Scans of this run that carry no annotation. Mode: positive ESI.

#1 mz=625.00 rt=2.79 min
ABUNDANT at m/z 261.131 / 273.095.
LESS ABUNDANT at m/z 112.112 / 204.981 / 215.053 / 275.111 / 407.189.
LOW ABUNDANCE at m/z 84.960 / 91.055 / 99.008 / 107.050 / 108.045 / 121.028 / 130.087 / 138.055 / 146.064 / 149.023 / 157.049 / 160.992 / 174.056 / 201.046 / 213.008 / 217.105 / 233.942 / 244.156 / 260.103 / 262.135 / 274.098 / 277.129 / 279.094 / 284.115 / 289.090 / 295.076 / 300.096 / 319.150 / 421.167.

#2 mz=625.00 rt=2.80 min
ABUNDANT at m/z 261.131 / 273.095.
LESS ABUNDANT at m/z 99.008 / 204.981 / 215.053 / 275.110 / 407.189.
LOW ABUNDANCE at m/z 84.960 / 93.989 / 107.050 / 108.046 / 112.113 / 121.028 / 130.086 / 138.056 / 146.063 / 149.024 / 157.050 / 160.992 / 201.047 / 213.008 / 217.106 / 231.018 / 233.943 / 244.155 / 260.103 / 262.134 / 274.099 / 277.129 / 279.094 / 284.115 / 289.063 / 295.078 / 300.096 / 319.149 / 421.167.

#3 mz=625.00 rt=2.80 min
ABUNDANT at m/z 261.131 / 273.095 / 275.110.
LESS ABUNDANT at m/z 204.981 / 215.052 / 407.188.
LOW ABUNDANCE at m/z 84.960 / 99.008 / 107.049 / 108.045 / 112.112 / 121.027 / 130.086 / 138.055 / 146.063 / 149.024 / 157.049 / 160.991 / 201.046 / 213.007 / 217.105 / 231.018 / 240.160 / 259.120 / 260.104 / 262.135 / 274.098 / 276.115 / 277.129 / 279.094 / 284.115 / 289.060 / 295.077 / 300.097 / 319.150 / 421.166.

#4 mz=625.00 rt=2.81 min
ABUNDANT at m/z 261.131 / 273.094 / 275.110.
LESS ABUNDANT at m/z 99.008 / 204.981 / 215.052 / 407.188.
LOW ABUNDANCE at m/z 72.045 / 84.960 / 107.050 / 108.046 / 112.112 / 121.027 / 130.086 / 136.062 / 138.055 / 146.063 / 149.023 / 157.050 / 160.991 / 201.047 / 213.007 / 217.105 / 231.019 / 240.160 / 259.120 / 262.135 / 274.098 / 276.114 / 277.128 / 279.094 / 284.115 / 289.060 / 295.077 / 319.150 / 421.167.

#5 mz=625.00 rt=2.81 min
ABUNDANT at m/z 261.131 / 273.094 / 275.110.
LESS ABUNDANT at m/z 99.008 / 204.981.
LOW ABUNDANCE at m/z 72.045 / 84.960 / 107.049 / 108.045 / 121.027 / 130.086 / 136.062 / 138.055 / 146.064 / 149.024 / 157.049 / 160.991 / 162.043 / 201.045 / 213.008 / 215.052 / 217.105 / 231.019 / 259.118 / 262.135 / 274.098 / 276.113 / 277.128 / 279.094 / 281.101 / 284.114 / 289.061 / 295.077 / 319.152 / 407.189 / 421.168.

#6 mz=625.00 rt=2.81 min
ABUNDANT at m/z 261.131 / 273.094 / 275.110.
LESS ABUNDANT at m/z 99.008 / 146.064 / 204.981 / 215.053 / 277.128 / 407.188.
LOW ABUNDANCE at m/z 72.045 / 84.960 / 107.050 / 108.045 / 121.028 / 130.086 / 136.064 / 149.023 / 157.049 / 160.992 / 162.042 / 169.049 / 201.046 / 213.008 / 217.104 / 231.018 / 259.118 / 262.136 / 274.098 / 276.114 / 279.094 / 281.100 / 284.116 / 289.060 / 295.077 / 319.151 / 421.168.

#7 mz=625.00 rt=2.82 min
ABUNDANT at m/z 261.132 / 273.095.
LESS ABUNDANT at m/z 146.064 / 204.981 / 275.110 / 277.129 / 407.189.
LOW ABUNDANCE at m/z 72.045 / 84.961 / 99.008 / 107.050 / 108.045 / 120.081 / 121.028 / 130.087 / 136.064 / 149.024 / 151.076 / 157.050 / 160.991 / 162.042 / 201.047 / 213.008 / 215.053 / 217.104 / 231.018 / 259.119 / 262.135 / 274.098 / 279.094 / 281.100 / 284.114 / 289.061 / 295.079 / 319.151 / 421.168.

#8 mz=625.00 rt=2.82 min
ABUNDANT at m/z 261.132 / 273.095.
LESS ABUNDANT at m/z 204.982 / 277.129.
LOW ABUNDANCE at m/z 72.045 / 84.960 / 91.055 / 93.989 / 99.008 / 107.050 / 108.046 / 120.081 / 121.028 / 130.087 / 134.059 / 137.083 / 146.064 / 149.024 / 151.075 / 157.050 / 160.992 / 201.047 / 213.008 / 215.053 / 231.078 / 259.119 / 262.136 / 274.100 / 275.110 / 279.094 / 284.115 / 289.061 / 295.077 / 319.152 / 407.189 / 421.169.

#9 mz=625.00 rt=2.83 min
ABUNDANT at m/z 261.132.
LESS ABUNDANT at m/z 204.981 / 273.095 / 277.129.
LOW ABUNDANCE at m/z 84.960 / 91.055 / 99.008 / 107.050 / 108.046 / 121.028 / 130.087 / 134.061 / 136.076 / 137.084 / 146.063 / 149.024 / 151.076 / 160.992 / 201.045 / 215.053 / 222.148 / 231.077 / 259.119 / 261.296 / 262.135 / 274.098 / 275.108 / 278.133 / 279.094 / 284.115 / 289.062 / 295.078 / 319.151 / 381.051 / 407.189 / 421.168.

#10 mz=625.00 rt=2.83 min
ABUNDANT at m/z 261.132.
LESS ABUNDANT at m/z 273.095 / 277.129 / 284.115.
LOW ABUNDANCE at m/z 84.960 / 91.055 / 93.989 / 96.081 / 99.008 / 107.050 / 108.045 / 121.028 / 130.087 / 136.076 / 137.083 / 146.063 / 149.024 / 151.075 / 160.992 / 201.046 / 204.981 / 215.023 / 215.052 / 231.077 / 259.119 / 261.295 / 262.135 / 274.098 / 278.133 / 279.094 / 285.117 / 289.062 / 319.151 / 381.050 / 407.188 / 421.168.

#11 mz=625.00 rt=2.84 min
ABUNDANT at m/z 261.131.
LESS ABUNDANT at m/z 273.094 / 277.129 / 284.115 / 319.151.
LOW ABUNDANCE at m/z 84.960 / 91.055 / 99.008 / 107.050 / 108.046 / 120.082 / 121.028 / 130.086 / 136.075 / 137.085 / 146.063 / 149.024 / 151.075 / 160.991 / 201.046 / 204.981 / 215.023 / 215.052 / 231.078 / 259.119 / 261.295 / 262.135 / 274.099 / 278.133 / 279.094 / 285.116 / 289.061 / 320.153 / 381.049 / 407.189 / 421.169.

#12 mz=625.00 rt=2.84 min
ABUNDANT at m/z 261.131.
LESS ABUNDANT at m/z 273.094 / 277.130 / 284.115 / 319.151.
LOW ABUNDANCE at m/z 84.960 / 99.008 / 107.049 / 108.045 / 121.028 / 130.087 / 132.046 / 136.076 / 137.084 / 149.024 / 151.074 / 160.992 / 201.046 / 204.981 / 215.022 / 215.052 / 231.077 / 233.140 / 259.119 / 261.295 / 262.135 / 274.099 / 278.132 / 279.094 / 285.116 / 289.060 / 295.077 / 320.154 / 381.051 / 407.190 / 421.168.

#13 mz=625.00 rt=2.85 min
ABUNDANT at m/z 261.132.
LESS ABUNDANT at m/z 204.981 / 215.053 / 273.095 / 277.130 / 284.115 / 319.151 / 407.189.
LOW ABUNDANCE at m/z 84.960 / 91.055 / 99.008 / 107.050 / 108.045 / 121.028 / 130.086 / 136.076 / 137.083 / 149.023 / 151.074 / 160.991 / 201.046 / 213.007 / 231.077 / 233.140 / 259.119 / 262.135 / 274.098 / 278.133 / 279.094 / 285.118 / 289.060 / 295.077 / 320.155 / 381.051 / 421.168 / 465.194.

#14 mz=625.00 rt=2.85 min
ABUNDANT at m/z 261.131 / 273.094 / 277.129.
LESS ABUNDANT at m/z 108.045 / 121.028 / 204.981 / 215.052 / 259.119 / 284.115 / 319.150 / 407.188 / 421.168.
LOW ABUNDANCE at m/z 84.960 / 91.055 / 99.008 / 107.049 / 114.092 / 120.081 / 136.076 / 146.062 / 149.024 / 151.075 / 157.049 / 160.991 / 201.046 / 213.008 / 231.019 / 231.077 / 262.135 / 274.099 / 278.134 / 279.094 / 289.061 / 295.077 / 381.050 / 465.194.

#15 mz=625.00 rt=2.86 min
ABUNDANT at m/z 204.981 / 261.131 / 273.095.
LESS ABUNDANT at m/z 108.045 / 121.029 / 201.048 / 215.053 / 277.130 / 279.094 / 284.115 / 319.150 / 407.190 / 421.168.
LOW ABUNDANCE at m/z 84.960 / 91.054 / 93.988 / 96.045 / 99.009 / 107.050 / 114.092 / 120.081 / 146.063 / 149.024 / 160.991 / 193.967 / 210.076 / 231.079 / 259.119 / 262.136 / 274.098 / 281.148 / 289.061 / 295.078 / 371.008 / 465.194 / 507.170.

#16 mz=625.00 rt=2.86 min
ABUNDANT at m/z 204.981 / 273.095.
LESS ABUNDANT at m/z 108.045 / 121.028 / 149.023 / 160.991 / 193.967 / 201.047 / 215.053 / 261.131 / 277.130 / 279.095 / 371.008 / 407.188 / 421.168.
LOW ABUNDANCE at m/z 84.960 / 91.055 / 93.989 / 99.008 / 107.050 / 120.081 / 121.066 / 126.056 / 138.055 / 146.064 / 210.077 / 274.099 / 281.149 / 284.115 / 293.031 / 295.078 / 303.141 / 307.128 / 319.148 / 465.193 / 507.170.

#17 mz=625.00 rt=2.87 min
ABUNDANT at m/z 108.045 / 204.981 / 273.095 / 407.189.
LESS ABUNDANT at m/z 84.960 / 121.028 / 149.024 / 160.991 / 193.967 / 201.047 / 215.053 / 261.131 / 279.094 / 303.142 / 371.008 / 421.169.
LOW ABUNDANCE at m/z 91.055 / 93.989 / 107.050 / 120.082 / 121.066 / 126.056 / 138.056 / 146.063 / 158.096 / 207.103 / 210.077 / 274.099 / 281.148 / 293.032 / 307.127 / 331.101 / 352.998 / 451.214 / 465.195 / 507.169.

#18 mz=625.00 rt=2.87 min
ABUNDANT at m/z 108.045 / 204.981 / 273.095 / 407.189.
LESS ABUNDANT at m/z 84.961 / 120.081 / 121.029 / 138.056 / 149.023 / 158.096 / 160.992 / 193.966 / 201.047 / 215.053 / 279.094 / 371.009 / 421.169.
LOW ABUNDANCE at m/z 91.054 / 96.045 / 107.051 / 121.066 / 126.055 / 146.062 / 160.112 / 207.103 / 209.004 / 210.077 / 220.134 / 274.098 / 281.149 / 293.031 / 303.141 / 307.128 / 352.997 / 451.214 / 465.193.

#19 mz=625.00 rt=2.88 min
ABUNDANT at m/z 204.981 / 273.095 / 407.189.
LESS ABUNDANT at m/z 84.960 / 108.045 / 120.081 / 121.029 / 138.056 / 149.024 / 158.096 / 160.991 / 193.966 / 201.047 / 279.095 / 371.008 / 421.169.
LOW ABUNDANCE at m/z 91.055 / 93.989 / 96.045 / 107.049 / 115.054 / 121.066 / 126.056 / 146.061 / 160.113 / 207.102 / 209.003 / 215.053 / 220.133 / 281.148 / 293.031 / 303.142 / 307.128 / 352.998 / 451.215 / 465.195.

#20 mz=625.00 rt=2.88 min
ABUNDANT at m/z 204.981 / 273.095.
LESS ABUNDANT at m/z 108.045 / 121.028 / 138.055 / 158.097 / 160.992 / 193.966 / 201.047 / 279.094 / 352.997 / 371.008 / 407.189 / 421.168.
LOW ABUNDANCE at m/z 84.960 / 91.054 / 93.989 / 96.045 / 107.050 / 116.051 / 120.081 / 121.065 / 146.063 / 149.024 / 160.112 / 209.003 / 215.052 / 220.134 / 237.958 / 274.098 / 281.147 / 293.031 / 307.127 / 357.020 / 451.215 / 465.195.

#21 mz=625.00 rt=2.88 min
ABUNDANT at m/z 204.981 / 273.095.
LESS ABUNDANT at m/z 121.029 / 158.096 / 160.991 / 193.967 / 279.094 / 352.997 / 371.008 / 407.189 / 421.169.
LOW ABUNDANCE at m/z 84.960 / 91.055 / 93.989 / 96.045 / 107.050 / 108.045 / 115.055 / 121.065 / 138.055 / 143.074 / 145.014 / 146.063 / 149.023 / 160.112 / 201.047 / 207.101 / 209.003 / 215.052 / 220.134 / 237.957 / 281.149 / 293.030 / 307.126 / 357.020 / 465.194.

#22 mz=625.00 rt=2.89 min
ABUNDANT at m/z 204.981.
LESS ABUNDANT at m/z 121.028 / 158.097 / 160.991 / 193.966 / 273.095 / 352.997 / 371.007 / 407.189 / 421.168.
LOW ABUNDANCE at m/z 84.960 / 91.054 / 93.989 / 96.045 / 107.050 / 115.054 / 121.065 / 138.056 / 143.073 / 145.014 / 146.064 / 149.023 / 201.047 / 205.985 / 209.003 / 215.053 / 237.955 / 279.094 / 281.148 / 293.030 / 307.127 / 337.020 / 357.020 / 385.973 / 451.214 / 465.195.

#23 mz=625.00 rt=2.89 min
ABUNDANT at m/z 204.981.
LESS ABUNDANT at m/z 121.028 / 158.096 / 160.991 / 193.966 / 273.095 / 352.997 / 371.008 / 407.189.
LOW ABUNDANCE at m/z 91.054 / 93.988 / 96.045 / 115.054 / 121.065 / 138.055 / 143.074 / 145.014 / 146.063 / 149.024 / 190.123 / 201.047 / 205.985 / 209.004 / 215.053 / 237.956 / 279.095 / 281.147 / 293.030 / 307.127 / 337.021 / 349.146 / 357.019 / 385.973 / 421.168 / 451.215 / 465.194.

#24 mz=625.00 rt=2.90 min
ABUNDANT at m/z 204.981.
LESS ABUNDANT at m/z 121.029 / 158.097 / 160.991 / 193.967 / 273.095 / 293.030 / 352.998 / 371.008 / 407.188.
LOW ABUNDANCE at m/z 91.055 / 93.989 / 96.045 / 107.050 / 115.054 / 121.065 / 138.056 / 143.074 / 145.014 / 146.063 / 149.024 / 190.123 / 201.047 / 205.985 / 209.003 / 215.053 / 237.956 / 274.098 / 279.095 / 281.148 / 337.019 / 357.019 / 385.973 / 421.169 / 451.213 / 465.194.

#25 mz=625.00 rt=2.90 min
ABUNDANT at m/z 204.981 / 273.095.
LESS ABUNDANT at m/z 121.029 / 158.097 / 160.991 / 193.967 / 352.997 / 371.007 / 407.189.
LOW ABUNDANCE at m/z 91.054 / 93.989 / 96.045 / 107.050 / 115.054 / 121.065 / 143.073 / 145.014 / 146.063 / 149.024 / 159.101 / 190.123 / 201.047 / 205.984 / 209.003 / 215.053 / 237.956 / 274.099 / 279.093 / 293.030 / 307.127 / 337.020 / 357.019 / 385.973 / 421.167 / 451.216 / 465.194.

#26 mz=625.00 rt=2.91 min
ABUNDANT at m/z 204.981 / 273.095.
LESS ABUNDANT at m/z 121.028 / 121.065 / 158.097 / 160.991 / 190.123 / 193.966 / 293.031 / 352.997 / 371.008 / 407.189.
LOW ABUNDANCE at m/z 91.055 / 96.045 / 107.049 / 115.054 / 143.074 / 145.014 / 146.063 / 149.023 / 157.089 / 159.100 / 201.047 / 205.985 / 209.003 / 215.054 / 237.957 / 274.098 / 279.095 / 337.020 / 357.020 / 385.973 / 393.247 / 421.168 / 451.216 / 465.195.

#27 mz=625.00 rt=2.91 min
ABUNDANT at m/z 158.097 / 204.981 / 273.094.
LESS ABUNDANT at m/z 115.054 / 121.028 / 121.066 / 143.073 / 146.063 / 160.991 / 190.123 / 193.966 / 352.997 / 371.007 / 407.188.
LOW ABUNDANCE at m/z 91.054 / 96.045 / 107.050 / 149.023 / 157.089 / 159.101 / 201.047 / 205.985 / 209.002 / 215.053 / 237.956 / 274.098 / 279.094 / 289.061 / 293.031 / 295.078 / 337.020 / 357.020 / 393.247 / 421.167 / 451.214 / 465.194.

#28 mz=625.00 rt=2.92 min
ABUNDANT at m/z 158.097 / 204.981 / 273.095.
LESS ABUNDANT at m/z 115.054 / 121.028 / 121.065 / 143.074 / 146.063 / 160.991 / 190.123 / 193.966 / 371.007 / 407.188.
LOW ABUNDANCE at m/z 84.960 / 91.055 / 93.989 / 96.045 / 99.008 / 107.050 / 138.056 / 149.024 / 157.088 / 159.099 / 201.046 / 215.053 / 237.957 / 274.098 / 279.094 / 289.061 / 293.031 / 295.077 / 307.127 / 352.998 / 421.168 / 451.216 / 465.194.

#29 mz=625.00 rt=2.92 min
ABUNDANT at m/z 158.097 / 273.095.
LESS ABUNDANT at m/z 96.045 / 115.054 / 121.065 / 143.073 / 146.063 / 190.123 / 204.981 / 407.189.
LOW ABUNDANCE at m/z 84.960 / 91.055 / 99.008 / 107.050 / 121.029 / 138.056 / 149.024 / 152.071 / 157.087 / 159.100 / 160.991 / 162.092 / 193.967 / 201.047 / 213.008 / 215.053 / 274.099 / 279.094 / 289.061 / 295.077 / 307.128 / 371.007 / 393.248 / 421.167 / 451.215 / 465.194.

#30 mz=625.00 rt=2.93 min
ABUNDANT at m/z 158.097 / 273.095.
LESS ABUNDANT at m/z 96.045 / 115.055 / 121.065 / 143.074 / 146.063 / 190.123 / 201.047 / 204.982 / 215.053 / 407.189 / 421.168 / 451.215.
LOW ABUNDANCE at m/z 84.960 / 91.055 / 99.008 / 107.049 / 120.081 / 121.028 / 134.097 / 138.056 / 142.066 / 149.024 / 152.071 / 157.089 / 159.099 / 162.092 / 207.103 / 274.098 / 279.094 / 289.063 / 295.078 / 303.144 / 393.247 / 465.194.

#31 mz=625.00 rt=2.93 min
ABUNDANT at m/z 158.097 / 273.095.
LESS ABUNDANT at m/z 96.045 / 115.054 / 121.065 / 143.073 / 190.123 / 407.189.
LOW ABUNDANCE at m/z 77.039 / 84.960 / 91.054 / 99.008 / 107.050 / 116.061 / 120.081 / 134.098 / 138.056 / 142.066 / 146.063 / 149.024 / 152.070 / 157.089 / 159.100 / 162.092 / 201.047 / 204.981 / 207.101 / 215.054 / 274.098 / 279.094 / 303.142 / 307.126 / 393.248 / 421.168 / 451.215 / 465.194.

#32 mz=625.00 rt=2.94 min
ABUNDANT at m/z 158.097.
LESS ABUNDANT at m/z 115.054 / 121.065 / 143.073 / 273.095 / 407.189.
LOW ABUNDANCE at m/z 77.038 / 84.960 / 91.055 / 96.045 / 107.050 / 112.112 / 114.092 / 120.081 / 134.097 / 136.077 / 138.055 / 142.064 / 146.063 / 149.024 / 152.070 / 157.089 / 159.100 / 190.123 / 201.047 / 207.102 / 215.053 / 274.099 / 279.095 / 280.156 / 303.141 / 307.126 / 393.247 / 421.168 / 451.216 / 465.195.

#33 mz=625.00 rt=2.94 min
ABUNDANT at m/z 158.097.
LESS ABUNDANT at m/z 115.054 / 121.065 / 143.073 / 273.094 / 407.188.
LOW ABUNDANCE at m/z 77.039 / 84.960 / 91.055 / 94.065 / 96.045 / 107.049 / 112.112 / 116.059 / 120.081 / 134.097 / 136.076 / 138.056 / 142.065 / 144.077 / 146.062 / 149.024 / 152.070 / 157.088 / 159.100 / 190.124 / 201.046 / 207.100 / 215.054 / 279.094 / 303.141 / 307.127 / 393.247 / 421.168 / 451.215 / 465.195.

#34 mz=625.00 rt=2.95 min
ABUNDANT at m/z 158.096.
LESS ABUNDANT at m/z 115.054 / 121.065 / 143.073 / 273.095 / 407.188 / 451.215.
LOW ABUNDANCE at m/z 77.038 / 84.960 / 91.055 / 94.066 / 96.045 / 107.049 / 112.113 / 116.060 / 134.097 / 138.055 / 142.065 / 146.062 / 149.023 / 152.070 / 157.089 / 159.099 / 190.123 / 201.047 / 206.094 / 207.102 / 215.053 / 265.129 / 279.095 / 303.142 / 307.127 / 333.115 / 393.248 / 421.168 / 465.194.

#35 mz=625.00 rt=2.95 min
ABUNDANT at m/z 158.097 / 273.095.
LESS ABUNDANT at m/z 84.960 / 91.055 / 115.055 / 121.065 / 134.096 / 138.055 / 143.074 / 157.089 / 201.047 / 215.053 / 279.094 / 407.189 / 421.168 / 451.215 / 465.195.
LOW ABUNDANCE at m/z 77.039 / 107.050 / 120.082 / 136.076 / 146.063 / 149.024 / 152.070 / 159.100 / 190.124 / 191.071 / 206.092 / 207.101 / 265.130 / 280.157 / 303.142 / 307.125 / 333.114 / 393.248 / 414.270.

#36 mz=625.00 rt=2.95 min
ABUNDANT at m/z 121.065 / 158.097 / 273.095.
LESS ABUNDANT at m/z 84.960 / 91.055 / 107.050 / 115.054 / 134.096 / 138.055 / 143.073 / 146.063 / 152.069 / 201.047 / 207.102 / 215.053 / 279.095 / 407.188 / 421.168 / 451.216 / 465.194.
LOW ABUNDANCE at m/z 77.039 / 112.112 / 120.082 / 136.077 / 149.024 / 157.087 / 159.101 / 206.092 / 265.131 / 280.155 / 303.141 / 319.139 / 333.114 / 389.108 / 393.247 / 467.198.

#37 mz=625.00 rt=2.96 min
ABUNDANT at m/z 121.065 / 134.096 / 158.096 / 273.095 / 407.189 / 451.215.
LESS ABUNDANT at m/z 77.039 / 84.960 / 91.054 / 107.050 / 108.046 / 112.113 / 115.054 / 136.076 / 138.055 / 143.075 / 146.063 / 147.009 / 149.024 / 152.070 / 191.073 / 201.047 / 207.101 / 215.054 / 265.130 / 279.094 / 280.155 / 281.151 / 303.142 / 317.120 / 333.115 / 393.246 / 414.269 / 421.168 / 465.193 / 467.195.

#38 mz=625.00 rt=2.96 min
ABUNDANT at m/z 121.065 / 158.096 / 273.095 / 407.188 / 451.216.
LESS ABUNDANT at m/z 77.039 / 84.960 / 91.055 / 107.049 / 112.113 / 115.054 / 120.081 / 134.096 / 136.076 / 138.055 / 143.075 / 146.063 / 147.008 / 152.070 / 191.071 / 201.047 / 206.094 / 207.101 / 215.054 / 265.132 / 279.094 / 280.155 / 303.141 / 317.120 / 319.135 / 333.115 / 393.248 / 414.270 / 421.168 / 465.194 / 467.196.

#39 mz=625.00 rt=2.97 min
ABUNDANT at m/z 121.065 / 273.095 / 407.189 / 451.214.
LESS ABUNDANT at m/z 77.039 / 84.960 / 91.054 / 107.050 / 112.113 / 115.054 / 134.097 / 138.056 / 143.075 / 146.063 / 147.008 / 149.024 / 152.069 / 158.096 / 176.082 / 191.071 / 201.047 / 206.093 / 207.102 / 215.053 / 265.131 / 279.094 / 280.155 / 303.141 / 317.120 / 319.136 / 333.117 / 366.200 / 393.246 / 421.167 / 465.194 / 467.193.

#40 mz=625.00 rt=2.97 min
ABUNDANT at m/z 121.065 / 273.095 / 407.189.
LESS ABUNDANT at m/z 77.039 / 84.960 / 91.055 / 107.050 / 112.113 / 115.054 / 120.081 / 134.097 / 138.056 / 146.063 / 147.009 / 149.024 / 152.071 / 158.096 / 166.052 / 167.085 / 191.071 / 201.047 / 206.093 / 207.102 / 215.054 / 265.131 / 279.094 / 281.148 / 317.121 / 319.134 / 333.116 / 366.199 / 393.248 / 421.168 / 451.215 / 465.194 / 467.194.

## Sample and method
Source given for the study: cover crops
Preparation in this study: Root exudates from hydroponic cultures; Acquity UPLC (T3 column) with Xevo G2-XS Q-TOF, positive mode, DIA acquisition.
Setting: hydroponic
Material: root exudate
Method: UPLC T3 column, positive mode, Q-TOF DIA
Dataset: CoverCrop RootExudates LCMS/MS DIA
Accession: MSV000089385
